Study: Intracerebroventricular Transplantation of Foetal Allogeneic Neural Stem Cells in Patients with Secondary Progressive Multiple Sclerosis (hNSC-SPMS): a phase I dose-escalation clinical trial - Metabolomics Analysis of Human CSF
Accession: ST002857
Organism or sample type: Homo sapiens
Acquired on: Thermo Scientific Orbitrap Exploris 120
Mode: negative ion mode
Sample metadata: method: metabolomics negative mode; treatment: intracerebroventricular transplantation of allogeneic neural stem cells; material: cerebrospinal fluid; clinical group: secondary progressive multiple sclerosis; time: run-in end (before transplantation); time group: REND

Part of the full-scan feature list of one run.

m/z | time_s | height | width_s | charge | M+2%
274.972 | 34 | 7.3e4 | 2 | - | -
135.042 | 34 | 7.1e4 | 22 | - | -
290.945 | 34 | 5.5e5 | 2 | - | -
87.009 | 34 | 3.3e5 | 2 | - | -
345.905 | 34 | 1.9e5 | 2 | - | -
247.937 | 34 | 1.8e5 | 3 | - | -
157.123 | 34 | 1.2e5 | 5 | - | -
118.942 | 34 | 1.1e5 | 3 | - | -
185.955 | 34 | 1.0e5 | 2 | - | -
461.146 | 34 | 9.4e4 | 3 | - | -
304.982 | 34 | 6.8e4 | 2 | - | -
288.988 | 35 | 9.8e5 | 3 | 1 | 2
246.939 | 35 | 9.4e5 | 3 | 1 | 36
202.950 | 35 | 5.3e5 | 3 | 1 | 42
203.947 | 35 | 4.4e5 | 3 | 1 | -
310.969 | 35 | 3.3e5 | 2 | - | -
213.002 | 35 | 3.1e5 | 2 | 1 | -
438.966 | 35 | 1.9e5 | 2 | - | -
273.010 | 35 | 1.8e5 | 3 | - | -
293.943 | 35 | 1.7e5 | 3 | - | -
326.934 | 35 | 1.3e5 | 2 | - | -
401.051 | 35 | 1.3e5 | 3 | - | -
405.029 | 35 | 1.3e5 | 2 | - | -
439.964 | 35 | 1.3e5 | 2 | - | -
168.999 | 35 | 1.1e5 | 3 | - | -
310.953 | 35 | 8.7e4 | 3 | - | -
420.994 | 35 | 7.9e4 | 2 | - | -
203.023 | 35 | 7.6e4 | 1 | - | -
536.934 | 35 | 6.9e4 | 2 | - | -
330.938 | 35 | 6.8e4 | 2 | - | -
344.907 | 35 | 3.3e5 | 2 | - | -
292.945 | 35 | 1.7e5 | 3 | - | -
346.902 | 35 | 1.4e5 | 2 | - | -
93.021 | 35 | 1.4e5 | 9 | - | -
196.923 | 35 | 1.3e5 | 2 | - | -
171.103 | 35 | 1.0e5 | 22 | - | -
366.889 | 35 | 8.1e4 | 2 | - | -
355.577 | 35 | 7.4e4 | 3 | - | -
194.927 | 35 | 9.8e5 | 3 | - | -
435.045 | 35 | 4.7e5 | 4 | 1 | -
